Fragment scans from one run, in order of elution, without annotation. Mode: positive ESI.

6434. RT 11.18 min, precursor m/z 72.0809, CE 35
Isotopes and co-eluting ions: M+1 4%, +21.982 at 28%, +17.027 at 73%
- top: 72.081
- high: 51.173 68.150 70.287
- mid: 60.391

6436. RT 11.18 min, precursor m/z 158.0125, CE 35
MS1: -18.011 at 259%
- top: 66.907 97.890 153.874

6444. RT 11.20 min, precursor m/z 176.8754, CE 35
- top: 173.534 176.876
- high: 57.312 63.288 63.512 73.565 111.080 113.288 157.157 168.314

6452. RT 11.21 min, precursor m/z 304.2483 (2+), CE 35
- top: 69.070 111.117
- high: 112.896 173.546 199.170
- mid: 114.894 160.902 165.909 182.462 348.853

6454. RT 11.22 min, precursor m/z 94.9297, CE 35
- top: 51.697 61.537 68.401 70.890 88.915

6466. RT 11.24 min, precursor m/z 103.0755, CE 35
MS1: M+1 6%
- top: 59.918 67.883 86.097
- high: 57.935

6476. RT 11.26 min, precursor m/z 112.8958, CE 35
- top: 50.633 64.382 67.704 94.166 106.638

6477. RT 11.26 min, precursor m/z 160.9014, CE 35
- top: 160.902
- high: 53.421 58.010 62.227 107.465 113.338 122.606 130.567 150.583

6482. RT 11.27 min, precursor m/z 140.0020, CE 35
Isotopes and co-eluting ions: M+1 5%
- top: 69.034 74.987 103.000

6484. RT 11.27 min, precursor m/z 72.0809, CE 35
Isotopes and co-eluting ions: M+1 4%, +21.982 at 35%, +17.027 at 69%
- top: 72.081

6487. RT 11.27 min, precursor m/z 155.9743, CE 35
- top: 55.144 68.272 68.934 76.839 95.384 103.799 114.092 147.914

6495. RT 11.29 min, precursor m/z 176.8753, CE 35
- top: 176.876
- high: 118.110 160.154 170.899

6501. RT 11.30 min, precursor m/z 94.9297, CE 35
- top: 62.938 62.991 77.026 94.930

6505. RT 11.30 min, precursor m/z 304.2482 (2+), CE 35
- top: 69.070 111.117
- high: 112.896 199.170
- mid: 54.093 114.893 160.902 246.842 393.176 560.199

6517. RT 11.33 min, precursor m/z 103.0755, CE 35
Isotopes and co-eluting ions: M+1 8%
- top: 65.955 82.099 83.108 86.097
- high: 64.044

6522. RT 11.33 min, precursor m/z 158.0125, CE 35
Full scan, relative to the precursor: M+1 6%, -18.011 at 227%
- top: 52.068 56.932 58.065 74.965 116.080

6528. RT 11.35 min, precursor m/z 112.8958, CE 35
- top: 65.034 72.907 95.038 103.110

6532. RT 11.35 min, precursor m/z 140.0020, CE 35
- top: 69.034 121.404
- high: 50.165 62.320 67.661 82.809 86.831 116.603 120.779 133.399

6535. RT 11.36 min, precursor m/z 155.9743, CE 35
- top: 110.072 114.092 129.011 132.020 147.019
- high: 66.929

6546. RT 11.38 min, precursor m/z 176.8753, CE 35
- top: 176.876
- high: 50.048 53.038 69.103 87.090 103.128

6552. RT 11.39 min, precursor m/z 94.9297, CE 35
- top: 65.498 82.039 86.661 89.594

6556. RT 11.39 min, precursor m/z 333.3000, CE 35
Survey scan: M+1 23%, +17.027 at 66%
- top: 57.070 85.101 89.933 176.876 269.704 277.950

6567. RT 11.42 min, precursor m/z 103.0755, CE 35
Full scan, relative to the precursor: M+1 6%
- top: 57.739 83.951 85.437 86.097 90.974 93.225 93.307

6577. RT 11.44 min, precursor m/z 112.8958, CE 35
- top: 51.462 60.980 79.369 82.242 95.635

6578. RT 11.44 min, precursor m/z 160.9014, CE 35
- top: 160.902
- high: 60.919 76.691 88.595 97.932 125.690

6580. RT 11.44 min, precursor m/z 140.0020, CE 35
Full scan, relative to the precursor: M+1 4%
- top: 52.845 69.034
- high: 52.880 53.262 59.107 60.697 66.354 73.765 85.940 104.223

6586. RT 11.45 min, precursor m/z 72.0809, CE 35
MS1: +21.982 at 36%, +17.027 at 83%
- top: 72.081
- high: 52.868

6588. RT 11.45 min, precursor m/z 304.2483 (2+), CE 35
- top: 69.070 111.117
- high: 112.896 199.170
- mid: 62.154 114.893 147.215 160.902 173.536 301.442

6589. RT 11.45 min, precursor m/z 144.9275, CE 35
- top: 59.617 63.452 73.127 77.868 79.944 88.027 105.262 118.651

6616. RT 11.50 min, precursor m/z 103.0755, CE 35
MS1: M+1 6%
- top: 86.097
- high: 53.627 55.491 63.196 94.744

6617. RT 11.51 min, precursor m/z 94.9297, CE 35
- top: 57.478 57.710 57.855 65.062 68.474 80.177

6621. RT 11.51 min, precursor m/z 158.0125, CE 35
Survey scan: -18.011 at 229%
- top: 55.919 58.066 83.939

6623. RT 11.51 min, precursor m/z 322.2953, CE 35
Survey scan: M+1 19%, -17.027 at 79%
- top: 89.060 160.902
- high: 84.034 112.896 114.894 149.984 149.991 149.998 150.005 201.983

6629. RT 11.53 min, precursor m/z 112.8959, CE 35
- top: 54.046 95.097 97.967

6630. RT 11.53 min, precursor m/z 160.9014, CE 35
- top: 160.902
- high: 67.043 83.878 123.862

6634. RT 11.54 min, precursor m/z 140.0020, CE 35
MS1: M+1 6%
- top: 69.034
- high: 55.051 58.028 69.978

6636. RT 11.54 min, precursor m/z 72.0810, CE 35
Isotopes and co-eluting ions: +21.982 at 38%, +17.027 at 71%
- top: 72.081
- high: 50.759 52.902 56.540 57.387 57.446 62.207 64.619 65.194 69.695

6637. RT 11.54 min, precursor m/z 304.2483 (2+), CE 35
- top: 69.070 111.117
- high: 112.896 114.893 199.170
- mid: 95.639 111.611 149.769 180.481 419.733

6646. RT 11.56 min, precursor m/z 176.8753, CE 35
- top: 173.535 176.876
- high: 62.496 84.962 113.293 113.491 115.673 122.806 125.377 166.417

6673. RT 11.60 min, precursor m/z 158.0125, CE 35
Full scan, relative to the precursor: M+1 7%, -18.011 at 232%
- top: 50.146 56.708 57.323 58.066 58.166 68.770 93.817 114.260 141.586

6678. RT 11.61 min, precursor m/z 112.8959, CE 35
- top: 53.059 58.758 62.108 62.153 62.498 80.963 99.170 100.811

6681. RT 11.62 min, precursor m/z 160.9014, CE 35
- top: 160.902
- high: 75.091 93.992

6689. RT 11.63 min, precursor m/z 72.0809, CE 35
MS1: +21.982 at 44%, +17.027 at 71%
- top: 72.081
- high: 53.764 62.507 63.705 69.881 70.509

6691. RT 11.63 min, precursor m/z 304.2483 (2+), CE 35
- top: 69.070 111.117
- high: 112.896 114.893 199.170
- mid: 69.285 71.207 83.138 149.977 149.997

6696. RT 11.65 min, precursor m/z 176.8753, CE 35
- top: 176.876
- high: 61.075 111.080 119.086

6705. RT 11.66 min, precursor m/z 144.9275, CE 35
- top: 58.015 58.429 66.878 101.922 143.116

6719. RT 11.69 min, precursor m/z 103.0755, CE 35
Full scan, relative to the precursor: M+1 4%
- top: 52.975 76.939 86.097
- high: 58.073 59.929 70.092 89.119

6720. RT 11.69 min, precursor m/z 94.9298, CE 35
- top: 57.756 68.298 74.922 84.261 91.471 91.896

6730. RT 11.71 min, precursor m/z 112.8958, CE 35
- top: 50.957 51.038 60.999 61.984 112.896

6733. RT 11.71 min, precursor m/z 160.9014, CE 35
- top: 160.902
- high: 53.017 54.975 56.969 71.939 126.028

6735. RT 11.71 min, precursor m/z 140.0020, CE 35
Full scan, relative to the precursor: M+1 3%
- top: 69.034 101.924 125.083

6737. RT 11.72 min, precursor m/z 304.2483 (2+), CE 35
- top: 69.070 111.117
- high: 112.896 114.893 199.170
- mid: 67.628 67.715 74.028 99.194 308.216

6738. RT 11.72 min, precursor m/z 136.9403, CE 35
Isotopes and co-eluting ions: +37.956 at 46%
- top: 81.070
- high: 53.914 122.974

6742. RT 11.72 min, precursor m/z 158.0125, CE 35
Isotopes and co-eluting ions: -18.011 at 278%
- top: 139.160 148.923 149.961 149.968 149.996 150.002

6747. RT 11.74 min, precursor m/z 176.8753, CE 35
- top: 176.876
- high: 98.072 113.881 128.990 138.108 157.926

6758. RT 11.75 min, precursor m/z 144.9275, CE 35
- top: 51.574 51.596 64.590 74.700 75.664 102.618 115.075 130.938 139.372 140.935

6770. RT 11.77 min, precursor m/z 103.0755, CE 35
- top: 55.043 68.016 82.059 86.097

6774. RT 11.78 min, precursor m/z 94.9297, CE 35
- top: 51.675 58.461 67.343 74.807 75.951 76.332 81.454 90.092

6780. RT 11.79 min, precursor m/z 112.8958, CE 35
- top: 52.583 60.828 69.424 74.140 74.543 81.314 97.007 102.808

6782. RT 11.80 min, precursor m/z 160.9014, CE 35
- top: 135.542 160.902
- high: 56.840 60.610 68.020 77.312 83.332 94.647 99.837 138.449

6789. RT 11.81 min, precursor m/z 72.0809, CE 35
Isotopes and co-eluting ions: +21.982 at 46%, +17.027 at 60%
- top: 72.081
- high: 55.361 69.660

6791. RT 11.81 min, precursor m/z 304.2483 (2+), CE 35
- top: 69.070 111.117
- high: 112.896 114.893 199.170
- mid: 57.514 78.447 210.369 270.462 505.949

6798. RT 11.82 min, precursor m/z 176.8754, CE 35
- top: 176.876
- high: 51.703 64.223 81.724 83.414 101.530 135.941 148.636 167.571

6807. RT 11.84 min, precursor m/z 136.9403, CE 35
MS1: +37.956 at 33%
- top: 81.070
- high: 67.055 95.086 102.059

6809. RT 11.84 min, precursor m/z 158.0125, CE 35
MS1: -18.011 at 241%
- top: 53.076 58.065 69.969 70.079

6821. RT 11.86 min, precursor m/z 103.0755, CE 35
- top: 50.214 55.402 57.364 60.407 65.961 71.556 82.416 82.659 86.097 99.575

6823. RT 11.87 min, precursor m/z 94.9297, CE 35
- top: 56.172 63.407 81.379 89.612

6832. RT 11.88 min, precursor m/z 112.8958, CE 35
- top: 62.995 75.940 112.896

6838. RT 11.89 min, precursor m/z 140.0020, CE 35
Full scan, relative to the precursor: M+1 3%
- top: 69.034
- high: 63.928 80.887

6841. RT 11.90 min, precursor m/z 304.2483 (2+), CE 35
- top: 69.070 111.117
- high: 112.896 173.535 199.170
- mid: 63.243 114.893 117.829 319.670 555.491

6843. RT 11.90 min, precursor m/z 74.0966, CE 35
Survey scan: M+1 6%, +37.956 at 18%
- top: 74.097
- high: 66.531

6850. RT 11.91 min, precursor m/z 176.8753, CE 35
- top: 176.876
- high: 62.067 103.109 129.994

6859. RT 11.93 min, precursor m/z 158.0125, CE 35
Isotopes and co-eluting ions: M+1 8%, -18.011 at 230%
- top: 58.066 67.974

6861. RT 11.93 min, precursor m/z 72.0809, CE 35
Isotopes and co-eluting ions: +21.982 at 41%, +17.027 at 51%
- top: 72.081

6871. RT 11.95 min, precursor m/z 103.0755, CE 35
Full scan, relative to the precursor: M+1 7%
- top: 50.055 72.067 80.969 86.097

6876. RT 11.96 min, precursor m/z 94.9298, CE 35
- top: 66.891 79.950 94.930

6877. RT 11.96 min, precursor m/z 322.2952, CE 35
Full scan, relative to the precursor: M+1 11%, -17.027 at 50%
- top: 57.070 89.060 112.896 114.893 160.902
- high: 85.101 176.876

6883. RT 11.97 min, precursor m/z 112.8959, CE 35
- top: 58.016 67.056 105.016

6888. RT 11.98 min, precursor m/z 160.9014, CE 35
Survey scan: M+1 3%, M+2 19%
- top: 160.902
- high: 50.075 60.261 63.579 71.414 75.187 91.409 121.471 130.850 149.525

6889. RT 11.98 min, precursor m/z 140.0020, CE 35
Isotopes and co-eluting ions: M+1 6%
- top: 69.034
- high: 58.015 71.036 73.917 123.135 124.070 126.902

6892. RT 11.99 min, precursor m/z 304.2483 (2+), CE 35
- top: 69.070 111.117
- high: 112.896 199.170
- mid: 79.917 114.894 168.117 178.297 255.975 400.555

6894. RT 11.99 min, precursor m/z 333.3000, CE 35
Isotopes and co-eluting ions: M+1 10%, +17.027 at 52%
- top: 59.049 176.876 180.106 283.148 300.928

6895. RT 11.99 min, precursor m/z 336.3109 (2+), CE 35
- top: 59.049 103.076 112.896 173.536 176.876
- high: 71.086 85.102 114.893 149.991 149.998

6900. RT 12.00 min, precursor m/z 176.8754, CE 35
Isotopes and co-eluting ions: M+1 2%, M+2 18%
- top: 176.876
- high: 54.315 54.460 71.222 85.454 86.497 109.124

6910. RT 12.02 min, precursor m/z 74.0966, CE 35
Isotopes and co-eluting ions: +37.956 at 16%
- top: 74.097
- high: 71.462

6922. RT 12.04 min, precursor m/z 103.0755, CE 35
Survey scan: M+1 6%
- top: 51.338 53.297 62.075 67.922 86.097

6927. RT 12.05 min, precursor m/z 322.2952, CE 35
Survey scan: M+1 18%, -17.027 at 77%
- top: 89.060 112.896 114.893 160.902
- high: 71.086 78.946 133.019 165.113 213.261 257.998

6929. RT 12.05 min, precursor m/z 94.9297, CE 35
- top: 61.126 61.177 72.663 78.504 88.978 90.045 91.372

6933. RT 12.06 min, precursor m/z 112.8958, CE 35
- top: 62.070 63.088 88.089 96.065

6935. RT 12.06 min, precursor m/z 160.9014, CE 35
- top: 160.902
- high: 67.971 79.897 98.021 113.137

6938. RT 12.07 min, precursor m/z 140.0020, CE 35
- top: 69.034
- high: 52.892 60.514 61.888 82.593 83.710 117.285 123.723

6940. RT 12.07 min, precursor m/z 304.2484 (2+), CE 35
- top: 69.070 111.117
- high: 112.896 199.170
- mid: 94.930 114.893 127.156 150.411 153.720 157.105

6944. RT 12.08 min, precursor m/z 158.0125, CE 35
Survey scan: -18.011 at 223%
- top: 51.901 54.956 135.115

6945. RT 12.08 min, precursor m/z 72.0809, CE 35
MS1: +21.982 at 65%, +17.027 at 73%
- top: 72.081
- high: 55.370 60.359 64.534

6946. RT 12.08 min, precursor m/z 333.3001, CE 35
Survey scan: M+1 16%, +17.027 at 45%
- top: 55.993 57.070 59.049 71.086 149.968 149.982 149.995 176.877 273.173 290.721

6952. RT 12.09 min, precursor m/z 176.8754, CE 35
- top: 173.534 176.876
- high: 52.752 57.210 71.367 72.322 92.641 96.775 138.298 148.642

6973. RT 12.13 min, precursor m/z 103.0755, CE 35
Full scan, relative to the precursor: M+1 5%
- top: 58.290 60.931 61.211 73.949 77.413 78.428 82.542 86.097 87.513 90.410

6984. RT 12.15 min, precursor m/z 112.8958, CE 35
- top: 51.508 53.038 53.743 57.433 65.278 73.876 75.399 87.412 88.619

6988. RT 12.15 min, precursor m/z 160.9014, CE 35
- top: 51.030 97.102 114.861 136.078 140.174 160.902

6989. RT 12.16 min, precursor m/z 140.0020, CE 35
- top: 69.034
- high: 56.965 82.058 98.976

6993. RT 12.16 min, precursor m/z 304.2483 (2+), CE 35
- top: 69.070 111.117
- high: 112.896 199.170
- mid: 70.624 93.646 114.894 160.902 188.775 221.900

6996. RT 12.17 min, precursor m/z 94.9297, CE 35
- top: 59.653 61.230 68.195 68.310 77.159 81.023 83.814 84.110

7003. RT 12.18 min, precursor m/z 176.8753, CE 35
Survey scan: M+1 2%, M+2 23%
- top: 176.876
- high: 51.723 58.492 80.402 91.306 167.952

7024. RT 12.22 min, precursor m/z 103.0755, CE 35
- top: 64.609 64.918 74.944 86.097

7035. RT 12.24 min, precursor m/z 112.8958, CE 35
- top: 54.075 54.559 60.260 70.866 85.251 89.332 109.706

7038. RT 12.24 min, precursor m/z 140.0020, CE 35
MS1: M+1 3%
- top: 69.034 75.503 91.176 135.171
- high: 52.472 54.591 68.838 75.040 80.584 89.462

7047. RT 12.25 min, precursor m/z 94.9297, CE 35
- top: 55.010 70.969 80.046

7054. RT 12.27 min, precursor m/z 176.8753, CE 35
- top: 176.876
- high: 52.892 57.169 65.532 72.645 105.451 107.603 127.472 155.199 159.461

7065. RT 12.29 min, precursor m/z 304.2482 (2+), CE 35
- top: 69.070 111.117
- high: 112.896 199.169
- mid: 52.870 57.138 114.894 149.976 149.983 160.901

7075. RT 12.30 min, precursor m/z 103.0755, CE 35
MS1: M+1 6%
- top: 56.606 62.486 67.808 68.198 78.589 80.693 82.479 84.897 86.097 92.788

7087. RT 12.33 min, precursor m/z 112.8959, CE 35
- top: 59.653 69.320 74.680 76.352 81.532 88.601 96.643 111.213 112.897

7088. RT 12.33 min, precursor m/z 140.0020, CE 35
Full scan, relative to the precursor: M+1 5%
- top: 69.034
- high: 55.710 69.698 75.276 78.634 101.674 101.678 107.609 121.729 121.811

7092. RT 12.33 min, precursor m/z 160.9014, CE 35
- top: 160.902
- high: 50.166 51.764 52.932 54.578 58.654 65.311 69.773 84.659 137.478

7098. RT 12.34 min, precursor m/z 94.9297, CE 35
- top: 55.281 63.270 66.652 72.846 73.814 80.397 80.560 90.785

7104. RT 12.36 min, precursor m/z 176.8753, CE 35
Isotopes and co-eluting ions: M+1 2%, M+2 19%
- top: 173.535 176.876
- high: 50.090 58.527 71.581 78.279 87.182 98.263 118.041 122.807

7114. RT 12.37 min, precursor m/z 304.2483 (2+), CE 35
- top: 69.070 111.117
- high: 112.896 199.170
- mid: 51.669 62.676 114.893 171.273 214.492 607.952

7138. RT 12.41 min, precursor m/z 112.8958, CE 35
- top: 61.372 71.458 78.248 82.573 111.304

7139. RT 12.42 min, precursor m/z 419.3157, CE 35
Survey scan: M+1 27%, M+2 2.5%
- top: 71.086 149.024
- high: 57.070 85.101

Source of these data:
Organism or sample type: Vibrio cholerae
Acquired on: Thermo Fusion Orbitrap
Method: hilic pos
Material: bacterial cells
Strain: N16961 background
Run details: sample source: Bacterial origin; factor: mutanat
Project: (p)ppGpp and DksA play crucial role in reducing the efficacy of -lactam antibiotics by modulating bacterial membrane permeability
